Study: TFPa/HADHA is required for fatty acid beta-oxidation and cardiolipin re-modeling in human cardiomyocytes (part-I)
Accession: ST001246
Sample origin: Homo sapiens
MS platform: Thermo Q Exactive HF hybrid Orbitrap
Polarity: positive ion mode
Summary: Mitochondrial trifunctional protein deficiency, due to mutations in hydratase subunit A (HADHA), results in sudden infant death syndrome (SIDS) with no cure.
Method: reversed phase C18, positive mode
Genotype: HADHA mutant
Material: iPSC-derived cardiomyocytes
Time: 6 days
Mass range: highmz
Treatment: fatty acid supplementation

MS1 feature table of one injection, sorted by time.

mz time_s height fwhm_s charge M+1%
1519.048 38 1.8e5 1 1 101
1547.080 38 3.6e4 1 1 106
1387.817 199 3.0e5 3 1 101
1409.493 199 1.5e5 3 - -
1300.637 199 6.4e4 1 - -
1568.239 200 2.5e5 2 - -
1401.139 200 1.7e5 3 2 98
1818.272 200 1.5e5 3 - -
1340.043 200 1.3e5 3 - -
1785.212 200 1.3e5 4 2 134
1393.628 200 1.2e5 3 2 155
1836.309 200 1.1e5 3 2 183
1365.589 200 1.0e5 3 2 185
1843.323 200 8.0e4 3 1 89
1292.660 200 7.0e4 2 1 104
1376.587 200 5.2e4 3 - -
1402.638 200 3.7e4 3 - -
1811.750 201 2.6e5 3 - -
1808.264 201 2.6e5 3 - -
1810.263 201 1.8e5 3 1 121
1355.031 201 1.5e5 3 2 148
1859.693 201 1.2e5 3 1 109
1387.526 201 1.2e5 2 - -
1855.179 201 6.7e4 3 - -
1882.664 201 5.4e4 3 - -
1389.602 201 3.5e5 3 2 96
1800.203 201 3.3e5 3 - -
1384.019 201 3.2e5 3 - -
1378.517 201 2.5e5 3 2 195
1384.521 201 2.3e5 3 - -
1357.519 201 2.0e5 3 - -
1820.686 201 1.9e5 3 2 262
1409.998 201 1.8e5 4 1 47
1849.666 201 1.8e5 3 - -
1850.172 201 1.6e5 3 2 323
1407.988 201 1.4e5 4 2 124
1410.500 201 1.4e5 3 - -
1912.654 201 7.9e4 3 - -
1342.022 201 7.7e4 3 2 95
1375.998 201 7.5e4 4 - -
1413.002 201 6.7e4 3 1 73
1876.677 201 6.7e4 4 - -
1392.012 201 5.8e4 3 2 120
1358.014 202 1.3e5 3 - -
1400.636 202 7.9e4 3 - -
1313.610 225 1.2e5 2 1 89
1823.673 225 8.7e4 1 1 116
1341.641 225 4.5e4 2 1 81
1213.684 236 7.0e4 3 1 71
1314.610 243 4.1e4 3 - -
1255.649 243 1.2e5 3 1 76
1313.608 243 4.7e4 3 - -
1258.653 243 3.4e4 3 1 66
1315.607 243 4.8e4 3 - -
1609.991 249 4.5e4 2 1 89
1588.010 249 3.9e4 2 1 103
1660.005 249 3.7e4 1 1 83
1638.025 250 5.1e4 2 1 74
1566.028 250 4.2e4 2 1 89
1520.078 250 3.7e4 2 1 118
1281.630 250 2.5e5 4 1 92
1660.839 250 5.7e4 2 - -
1354.730 250 3.7e4 1 - -
1767.821 250 3.7e4 1 - -
1411.790 250 3.2e4 2 1 86
1710.856 250 1.2e5 2 1 53
1245.918 250 7.1e4 4 2 153
1795.268 250 4.6e4 6 - -
1239.608 250 3.5e4 5 1 54
1296.947 250 3.2e4 1 1 68
1539.084 251 1.7e5 2 - -
1638.864 251 1.2e5 3 1 126
1615.879 251 1.0e5 2 1 108
1768.784 251 9.3e4 3 1 121
1346.948 251 7.9e4 4 - -
1682.919 251 7.7e4 2 - -
1845.691 251 6.3e4 2 - -
1795.437 251 4.7e4 5 - -
1410.705 251 4.6e4 2 - -
1687.875 251 3.1e5 3 1 88
1754.480 251 2.5e5 2 - -
1539.654 251 2.1e5 2 - -
1474.355 251 2.0e5 3 2 201
1754.995 251 1.6e5 2 - -
1539.520 251 1.4e5 4 - -
1760.491 251 1.3e5 3 - -
1827.720 251 1.2e5 2 1 95
1784.087 251 1.1e5 2 - -
1757.215 251 1.1e5 2 - -
1735.879 251 1.0e5 2 1 129
1405.692 251 1.0e5 2 1 97
1540.232 251 9.7e4 2 - -
1879.658 251 8.6e4 2 1 100
1344.530 251 7.7e4 1 - -
1876.638 251 7.1e4 2 - -
1415.880 251 6.9e4 3 - -
1348.489 251 6.8e4 3 - -
1323.029 251 6.2e4 2 - -
1415.719 251 6.0e4 2 - -
1552.224 251 5.8e4 2 - -
